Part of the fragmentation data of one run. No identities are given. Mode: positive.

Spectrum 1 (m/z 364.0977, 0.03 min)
110.044=112, 133.045=116, 135.042=122, 143.099=53, 152.070=999, 153.060=152, 191.956=48, 207.060=48, 213.039=46, 287.937=48, 317.114=55

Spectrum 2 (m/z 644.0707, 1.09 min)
158.982=28, 164.931=16, 180.915=22, 207.073=17, 226.971=99, 232.929=161, 234.929=24, 242.947=46, 290.910=16, 294.971=16, 300.922=82, 301.929=26, 303.917=16, 304.933=28, 306.882=46, 311.954=21, 332.878=19, 350.851=19, 362.898=17, 362.960=19, 374.865=17, 378.884=20, 413.038=24, 430.891=28, 436.910=16, 470.859=22, 611.891=17, 644.071=999

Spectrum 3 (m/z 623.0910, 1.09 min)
106.961=66, 226.973=137, 242.948=119, 245.960=53, 247.959=52, 258.920=55, 267.959=51, 289.969=108, 329.992=51, 331.988=96, 332.966=42, 333.981=59, 349.991=45, 351.987=73, 372.002=47, 394.007=212, 414.020=74, 415.008=53, 416.010=106, 456.029=132, 476.039=218, 478.033=269, 479.034=61, 520.055=41, 540.056=999, 541.059=144, 558.069=297, 623.091=983

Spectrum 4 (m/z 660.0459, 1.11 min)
122.936=182, 158.979=130, 174.953=177, 180.917=66, 226.970=395, 232.927=129, 236.927=65, 242.948=999, 248.903=250, 258.923=199, 260.923=135, 274.898=111, 300.931=70, 304.918=104, 310.939=71, 316.904=217, 320.900=106, 322.911=75, 326.916=58, 332.892=65, 362.962=145, 378.941=149, 384.890=73, 394.907=71, 430.949=70, 446.931=163, 452.886=60, 520.897=55

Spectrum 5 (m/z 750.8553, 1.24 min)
106.961=67, 122.935=439, 124.935=128, 174.954=144, 190.931=198, 206.904=59, 226.976=118, 242.947=622, 244.945=81, 258.923=999, 259.922=43, 260.921=140, 274.899=259, 276.900=57, 326.913=99, 342.894=38, 362.956=31, 378.936=119, 394.910=211, 396.913=35, 410.886=94, 446.928=41, 462.904=119, 478.874=35

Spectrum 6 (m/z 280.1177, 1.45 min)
104.117=93, 105.126=46, 110.077=38, 126.056=43, 129.118=54, 133.078=37, 140.102=36, 147.126=38, 158.112=37, 161.106=34, 166.085=34, 171.141=48, 175.136=38, 209.934=34, 215.134=51, 218.054=35, 218.112=34, 221.040=999, 225.914=56, 227.905=163, 237.908=111, 245.918=153, 246.921=77, 261.934=66, 262.961=37, 263.930=521, 264.944=53, 280.119=67

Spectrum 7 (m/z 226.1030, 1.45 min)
95.070=158, 104.063=54, 107.069=170, 110.079=147, 119.070=247, 121.059=72, 121.091=57, 122.081=441, 123.062=86, 123.081=84, 123.100=73, 125.083=52, 134.082=999, 135.085=118, 136.100=366, 137.099=66, 142.099=54, 147.071=147, 148.068=67, 153.082=72, 156.092=123, 164.093=72, 180.095=536, 181.106=103, 182.100=53, 197.120=61, 204.970=60, 209.125=60

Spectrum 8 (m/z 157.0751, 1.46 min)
103.997=55, 108.968=89, 110.076=64, 111.065=999, 112.067=122, 112.092=64, 112.951=45, 113.075=62, 114.111=66, 115.974=57, 117.000=59, 142.998=120, 143.995=51, 147.071=61

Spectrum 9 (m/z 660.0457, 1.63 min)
112.059=82, 127.060=101, 156.095=66, 187.086=83, 189.059=66, 189.104=999, 200.163=97, 214.141=57, 258.172=221, 272.166=62, 300.143=91, 301.195=63, 316.688=93, 318.187=70, 320.130=61, 335.050=73, 343.114=62, 362.118=89, 372.111=64, 416.261=62, 439.188=56, 439.247=61, 443.243=74, 516.051=59, 551.111=55, 555.987=82, 594.133=74, 596.813=63

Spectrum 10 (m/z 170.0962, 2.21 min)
106.079=33, 124.087=107, 134.039=31, 134.072=999, 134.159=31, 135.018=79, 135.076=158, 152.084=534, 153.016=38, 153.087=61

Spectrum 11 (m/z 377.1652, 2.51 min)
102.063=380, 110.078=180, 130.060=139, 133.074=491, 149.073=104, 154.065=118, 171.099=176, 181.071=185, 182.061=356, 182.098=81, 183.063=131, 184.979=98, 185.075=78, 185.111=72, 191.074=134, 199.086=358, 203.083=107, 209.077=111, 212.066=72, 217.033=87, 217.103=999, 227.081=368, 228.078=85, 244.119=153, 245.101=400, 280.080=79, 290.104=80, 296.148=71

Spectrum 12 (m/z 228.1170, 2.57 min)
95.067=54, 112.059=49, 112.093=74, 122.959=51, 123.957=50, 136.100=66, 141.078=999, 166.961=214, 167.097=68, 169.074=109, 170.030=58, 170.082=62, 184.966=47, 202.985=226, 204.984=53, 211.065=46, 211.089=171, 212.964=60, 213.116=46, 218.002=53, 220.008=76

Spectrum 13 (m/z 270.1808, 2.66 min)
110.082=123, 120.087=87, 123.064=37, 136.083=52, 138.116=44, 141.076=274, 146.120=40, 148.086=40, 164.133=63, 165.112=76, 166.116=41, 166.960=57, 170.083=36, 173.111=41, 183.130=129, 185.120=39, 193.124=46, 209.114=39, 210.100=43, 211.127=999, 211.163=67, 212.136=180, 231.998=37, 241.123=39, 250.026=37, 253.121=49, 253.150=42, 270.180=258

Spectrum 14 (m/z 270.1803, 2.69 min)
141.080=84, 165.115=80, 183.131=84, 210.141=48, 211.127=999, 212.131=114, 270.181=105

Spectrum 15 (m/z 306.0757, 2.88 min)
100.062=80, 110.084=158, 112.059=999, 113.060=109, 130.064=61, 150.982=80, 153.983=87, 159.129=62, 168.045=59, 168.078=79, 168.104=59, 168.885=69, 178.078=168, 182.105=73, 183.128=222, 183.968=69, 184.975=57, 185.083=58, 201.145=62, 213.081=60, 217.122=91, 237.165=57, 243.954=61, 244.150=64, 254.946=64, 269.153=57, 269.192=67, 275.043=81

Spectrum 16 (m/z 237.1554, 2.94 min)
108.064=61, 109.072=143, 110.081=999, 111.086=100, 112.101=59, 113.009=62, 125.055=64, 130.093=75, 132.077=75, 137.120=48, 138.075=100, 141.118=58, 157.126=59, 157.999=63, 162.118=56, 163.120=59, 164.132=311, 169.098=52, 190.115=69, 190.978=99, 192.082=55, 199.131=51, 207.138=48, 219.120=57, 223.128=59, 225.110=57, 235.142=75, 237.155=173

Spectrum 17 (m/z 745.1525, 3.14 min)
100.879=61, 107.056=74, 112.061=999, 128.080=51, 223.068=50, 227.097=52, 323.121=62, 324.089=553, 325.095=143, 346.069=103, 362.035=54, 368.189=55, 395.004=57, 428.039=53, 438.842=55, 445.242=63, 528.293=51, 597.058=65, 607.912=54, 622.086=99, 627.172=54, 630.162=62, 647.157=109, 669.160=62

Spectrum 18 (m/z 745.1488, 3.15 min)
95.038=46, 105.079=57, 110.079=47, 112.061=999, 113.066=141, 129.078=61, 139.109=68, 213.035=85, 284.148=47, 324.087=600, 325.096=142, 390.002=41, 420.095=48, 423.138=72, 424.232=57, 475.991=47, 478.017=61, 492.049=47, 511.805=42, 515.958=40, 583.289=47, 593.079=53, 597.235=45, 629.168=46, 647.169=105, 647.944=53, 672.386=44, 680.019=39

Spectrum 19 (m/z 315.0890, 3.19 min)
102.062=60, 116.041=63, 126.089=109, 127.102=62, 144.983=71, 149.076=251, 153.087=54, 164.054=53, 169.122=55, 171.125=55, 179.098=72, 197.072=53, 199.089=999, 206.114=68, 211.844=56, 213.119=72, 214.158=97, 226.132=70, 235.144=50, 241.130=50, 241.162=72, 266.121=80, 270.126=54, 270.202=56, 275.227=60, 289.137=52, 308.666=54, 313.218=54

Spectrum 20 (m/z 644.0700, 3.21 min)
112.061=999, 135.045=53, 155.097=47, 157.106=44, 320.996=90, 324.091=151, 368.140=50, 406.908=51, 524.880=56, 530.666=45, 545.341=56, 641.227=42, 644.068=219

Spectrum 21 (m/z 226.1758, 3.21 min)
98.070=74, 105.063=78, 113.125=87, 117.075=69, 125.082=999, 126.079=120, 127.099=74, 130.101=71, 132.948=91, 136.971=90, 141.079=103, 153.081=87, 154.087=547, 164.029=92, 164.116=74, 164.966=66, 166.960=107, 167.966=71, 169.073=72, 176.954=67, 178.083=132, 181.150=331, 181.196=101, 202.988=88, 203.952=69, 209.150=732, 210.140=117, 226.176=79

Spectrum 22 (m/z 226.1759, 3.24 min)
112.084=36, 125.082=999, 126.086=59, 136.125=84, 137.083=34, 139.097=37, 149.090=37, 153.081=58, 154.087=459, 155.086=65, 181.153=130, 209.146=780, 210.149=96, 212.969=72

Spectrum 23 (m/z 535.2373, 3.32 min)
102.064=224, 129.076=74, 130.060=82, 130.121=51, 131.069=51, 148.072=187, 167.097=305, 168.038=54, 168.085=109, 186.091=67, 195.094=336, 213.107=360, 214.115=100, 223.091=113, 231.116=550, 241.103=929, 242.108=181, 244.116=93, 259.117=999, 260.116=221, 261.115=75, 277.125=129, 286.982=62, 352.140=119, 354.167=67, 370.159=166, 388.175=93, 436.206=70

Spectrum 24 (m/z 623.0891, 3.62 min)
126.002=36, 269.962=51, 287.974=55, 289.970=59, 290.955=42, 291.965=44, 329.988=47, 331.985=126, 333.980=47, 351.994=117, 353.988=47, 373.996=38, 394.007=238, 396.004=45, 414.016=133, 416.011=131, 456.029=189, 458.026=63, 476.039=242, 478.033=342, 479.030=44, 540.056=912, 541.059=101, 558.069=328, 559.071=40, 623.089=999

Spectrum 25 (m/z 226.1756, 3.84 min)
112.038=54, 125.081=632, 126.077=39, 126.116=37, 130.117=31, 136.122=68, 153.079=85, 154.040=30, 154.086=493, 176.950=52, 181.151=193, 182.166=46, 191.035=41, 203.965=35, 209.147=999, 210.151=169, 212.968=41, 226.178=121

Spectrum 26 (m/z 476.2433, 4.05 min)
102.064=73, 127.096=88, 133.071=96, 142.100=196, 153.080=72, 156.087=87, 159.091=80, 182.095=73, 183.109=71, 187.126=999, 188.130=88, 201.141=100, 215.118=207, 225.966=87, 226.106=156, 227.087=323, 229.147=87, 242.993=87, 244.116=318, 252.908=71, 290.151=77, 303.174=74, 343.209=94, 344.174=105, 362.256=75, 379.169=74, 379.225=71, 473.259=129

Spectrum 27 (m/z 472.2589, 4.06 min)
121.075=55, 142.953=52, 169.122=74, 182.113=58, 187.086=159, 197.128=88, 198.122=60, 205.105=137, 207.123=55, 209.117=121, 213.063=52, 223.141=95, 229.146=63, 233.112=77, 240.919=53, 247.078=57, 251.129=85, 268.171=100, 278.945=113, 284.166=53, 298.109=65, 302.188=55, 341.159=55, 343.200=330, 344.205=52, 454.266=63, 455.224=53, 472.259=999

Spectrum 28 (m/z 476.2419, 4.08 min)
102.063=76, 111.066=65, 115.097=72, 133.075=147, 142.098=185, 142.951=64, 154.067=66, 173.063=73, 175.141=71, 185.120=69, 187.124=999, 188.126=118, 197.110=82, 199.093=65, 209.080=113, 210.075=67, 215.125=214, 216.120=90, 227.086=395, 234.130=67, 244.114=225, 248.020=65, 255.074=73, 372.189=68, 388.952=79, 461.166=65, 473.257=144, 474.270=208

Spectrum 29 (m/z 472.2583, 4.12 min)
110.084=33, 112.100=66, 148.076=58, 159.096=35, 170.062=55, 172.119=33, 181.077=48, 181.112=50, 187.089=123, 187.126=77, 197.137=36, 205.103=79, 209.111=183, 223.138=35, 226.143=47, 227.088=44, 240.166=120, 251.136=117, 266.141=34, 268.166=87, 308.161=60, 325.193=49, 343.203=161, 344.201=56, 377.104=33, 409.219=39, 427.260=34, 472.260=999

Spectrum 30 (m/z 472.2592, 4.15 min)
95.047=76, 115.095=60, 124.099=67, 129.075=68, 133.075=128, 147.122=58, 159.093=87, 170.060=103, 178.134=70, 185.079=57, 187.086=67, 187.123=116, 205.104=183, 206.096=66, 207.114=60, 209.109=128, 215.138=72, 226.109=100, 226.140=95, 240.167=158, 241.176=81, 251.139=134, 268.166=205, 269.175=70, 280.168=76, 343.211=228, 344.195=72, 472.260=999

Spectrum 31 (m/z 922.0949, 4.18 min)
217.095=47, 240.941=31, 252.879=30, 307.179=34, 332.921=81, 336.910=30, 337.011=37, 345.675=38, 350.930=193, 356.884=28, 379.151=29, 416.908=73, 430.901=523, 434.882=32, 435.242=37, 436.895=31, 440.841=28, 443.864=31, 448.913=54, 491.203=29, 528.866=48, 531.786=38, 577.278=37, 619.292=28, 790.033=33, 790.073=32, 922.100=999

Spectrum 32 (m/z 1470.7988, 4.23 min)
98.993=30, 196.979=999, 245.099=53, 294.963=552, 296.975=38, 392.950=899, 393.040=32, 394.950=61, 490.941=657, 588.007=37, 588.921=628, 590.923=35, 686.905=361, 688.911=59, 784.892=112, 787.943=33, 882.861=91, 980.881=88, 1078.894=35, 1176.829=40, 1176.879=45, 1274.821=37

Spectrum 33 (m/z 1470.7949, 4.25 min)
196.978=826, 285.069=40, 292.180=31, 294.964=913, 296.963=33, 392.949=999, 490.939=712, 492.937=41, 588.924=634, 686.911=337, 784.894=194, 882.878=91, 883.083=30, 980.895=64, 1078.839=68, 1176.847=32

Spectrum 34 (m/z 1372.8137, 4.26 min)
196.953=37, 196.980=518, 294.965=658, 301.164=31, 343.080=33, 392.906=40, 392.953=999, 394.961=39, 490.936=627, 588.925=467, 686.912=205, 784.893=130, 882.888=52

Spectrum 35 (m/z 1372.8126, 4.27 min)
98.992=91, 117.006=33, 196.979=999, 246.104=44, 278.077=31, 294.057=41, 294.965=984, 296.978=47, 392.951=977, 394.957=77, 441.080=32, 490.716=32, 490.937=928, 549.706=33, 588.924=409, 590.914=71, 686.906=180, 784.891=154, 882.884=57, 980.859=32, 1176.847=33, 1224.975=31

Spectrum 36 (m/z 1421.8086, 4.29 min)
98.996=34, 158.180=39, 196.978=999, 218.964=35, 294.895=35, 294.967=892, 296.968=40, 349.016=49, 392.952=596, 394.965=59, 396.128=43, 414.937=34, 441.051=60, 442.077=45, 446.990=35, 490.935=394, 540.069=57, 588.918=388, 619.034=33, 641.862=40, 686.918=190, 735.004=31, 784.900=189, 837.803=35, 882.876=199, 980.870=136, 997.883=49, 1176.823=54

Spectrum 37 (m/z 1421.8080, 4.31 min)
98.994=115, 196.979=999, 197.023=34, 251.047=37, 294.966=686, 373.156=36, 392.950=735, 393.955=36, 394.964=31, 490.935=693, 543.843=49, 588.925=394, 641.847=63, 686.907=232, 784.903=243, 882.878=93, 980.864=80, 982.866=39, 1078.847=35, 1176.864=58, 1274.783=36

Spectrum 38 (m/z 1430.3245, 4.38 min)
98.992=98, 196.979=999, 292.194=42, 294.964=617, 316.943=70, 392.949=292, 409.974=77, 490.938=230, 504.158=64, 507.972=90, 550.892=40, 588.922=102, 605.954=37, 610.918=50, 641.839=64, 648.878=78, 686.905=91, 703.933=51, 708.889=60, 746.846=39, 784.894=53, 801.927=70, 806.888=78, 882.895=37, 899.939=57, 904.870=41, 997.911=49, 1095.892=38

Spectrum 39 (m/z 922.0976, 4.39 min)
172.016=35, 332.917=109, 333.208=37, 343.846=33, 350.926=210, 430.904=337, 432.918=46, 436.875=37, 436.929=45, 441.871=32, 448.912=52, 454.788=36, 526.262=38, 528.885=51, 568.328=40, 922.100=999

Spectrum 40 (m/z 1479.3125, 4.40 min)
98.996=74, 106.140=44, 196.980=999, 198.991=55, 214.012=95, 294.966=522, 296.970=54, 392.949=708, 409.986=188, 414.942=147, 490.936=300, 507.960=107, 588.924=131, 605.931=72, 686.920=101, 703.943=159, 784.893=177, 801.921=103, 806.866=72, 806.901=78, 882.896=46, 899.951=43, 904.859=130, 997.885=125, 1066.996=55, 1078.852=64, 1095.865=55, 1193.855=47

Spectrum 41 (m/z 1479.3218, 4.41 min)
98.990=108, 116.024=70, 189.140=60, 196.978=999, 214.008=75, 294.966=675, 296.973=61, 311.986=55, 392.953=626, 394.944=68, 414.937=230, 490.933=278, 507.977=120, 588.919=285, 605.951=175, 610.905=54, 646.229=57, 686.911=115, 703.939=61, 708.879=64, 784.916=60, 801.915=62, 806.883=89, 882.908=65, 997.903=63, 1078.853=79, 1095.926=66, 1198.818=54

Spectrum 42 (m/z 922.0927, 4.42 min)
234.937=54, 240.955=32, 270.950=36, 275.880=35, 318.191=55, 324.080=40, 332.915=37, 332.975=40, 350.930=359, 352.944=45, 368.948=32, 373.957=27, 430.901=455, 432.283=39, 448.919=98, 452.891=36, 458.346=29, 527.157=35, 528.874=37, 534.736=38, 630.085=33, 922.091=999

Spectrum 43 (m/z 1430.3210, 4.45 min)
196.980=999, 214.010=79, 294.966=651, 350.721=82, 392.913=116, 392.955=571, 414.934=87, 490.946=522, 492.933=77, 507.870=84, 507.960=82, 517.040=85, 588.911=193, 605.960=185, 610.890=109, 612.883=118, 626.903=89, 703.926=258, 708.892=185, 784.896=190, 801.926=100, 838.810=82, 899.923=81, 997.884=84, 1002.852=74, 1004.823=77, 1078.903=74, 1095.885=87

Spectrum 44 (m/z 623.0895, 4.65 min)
287.975=43, 289.969=66, 290.955=44, 291.966=37, 331.984=113, 351.992=81, 353.989=40, 374.000=40, 394.007=221, 396.002=44, 414.015=149, 416.011=128, 456.032=175, 458.027=52, 476.037=220, 478.035=337, 479.033=49, 540.056=919, 541.059=99, 558.069=320, 559.070=41, 623.090=999

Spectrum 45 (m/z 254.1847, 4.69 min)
98.069=94, 122.105=51, 125.080=217, 130.069=33, 166.150=61, 167.136=483, 168.139=215, 176.979=31, 177.127=32, 194.149=225, 195.131=999, 196.134=115, 254.186=122

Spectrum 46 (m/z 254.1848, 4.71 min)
98.068=161, 112.097=65, 122.109=38, 125.083=266, 166.146=116, 167.132=593, 168.140=100, 176.981=33, 185.123=40, 194.146=395, 195.130=999, 196.134=134, 220.124=35, 254.185=228

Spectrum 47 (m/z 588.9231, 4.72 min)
98.993=530, 99.015=40, 196.979=999, 294.969=38, 558.074=118

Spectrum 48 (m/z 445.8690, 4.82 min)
105.045=57, 114.063=59, 120.977=47, 141.066=48, 150.081=68, 152.045=144, 172.971=61, 188.170=56, 211.122=70, 231.133=57, 234.086=64, 234.935=46, 235.136=47, 249.068=55, 249.895=145, 250.900=80, 264.091=54, 267.908=538, 268.915=107, 270.918=94, 270.958=63, 285.921=999, 287.925=51, 288.922=101, 329.878=51, 336.117=65, 347.877=124, 365.904=93

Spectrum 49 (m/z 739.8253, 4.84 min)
153.052=35, 176.786=35, 179.068=36, 250.039=58, 251.908=41, 261.057=42, 285.913=99, 287.984=37, 345.877=37, 347.059=39, 347.838=38, 347.883=744, 348.093=35, 348.887=70, 361.921=35, 363.892=100, 365.894=979, 391.889=43, 397.721=43, 416.901=145, 442.892=37, 443.877=117, 445.867=999, 446.854=70, 446.908=34, 448.257=44, 498.253=34, 544.030=43

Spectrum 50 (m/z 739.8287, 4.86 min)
120.970=39, 163.078=40, 250.036=46, 261.041=42, 267.902=70, 283.934=52, 285.916=225, 330.117=42, 336.944=56, 347.879=654, 348.884=85, 363.896=62, 365.893=948, 367.896=45, 368.886=57, 416.919=58, 443.871=71, 445.792=65, 445.868=999, 446.865=64, 448.167=46, 481.260=43, 500.328=44, 594.336=46, 642.827=68

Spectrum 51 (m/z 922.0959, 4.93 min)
218.964=30, 228.167=35, 239.061=27, 240.949=62, 288.167=27, 332.921=32, 350.927=48, 354.917=30, 365.882=29, 370.918=29, 403.096=33, 416.931=29, 417.909=29, 430.898=198, 432.884=34, 446.855=31, 448.122=29, 456.893=40, 476.063=32, 481.257=30, 528.885=39, 531.975=29, 532.028=26, 630.121=38, 630.276=26, 678.040=57, 922.098=999

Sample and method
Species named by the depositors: Colostethus panamansis
Mass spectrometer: maXis
Study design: Bacterial isolates cultured from the skin of Panamanian rocket frogs were extracted and profiled by LC-MS/MS to map metabolites onto a 3D frog model. Isolates come from dorsal and ventral body regions of four frogs. Controls include an R2A medium blank and pure compounds.
Sample: extract: ethyl acetate; setting: ventral skin; medium: R2A broth
Study: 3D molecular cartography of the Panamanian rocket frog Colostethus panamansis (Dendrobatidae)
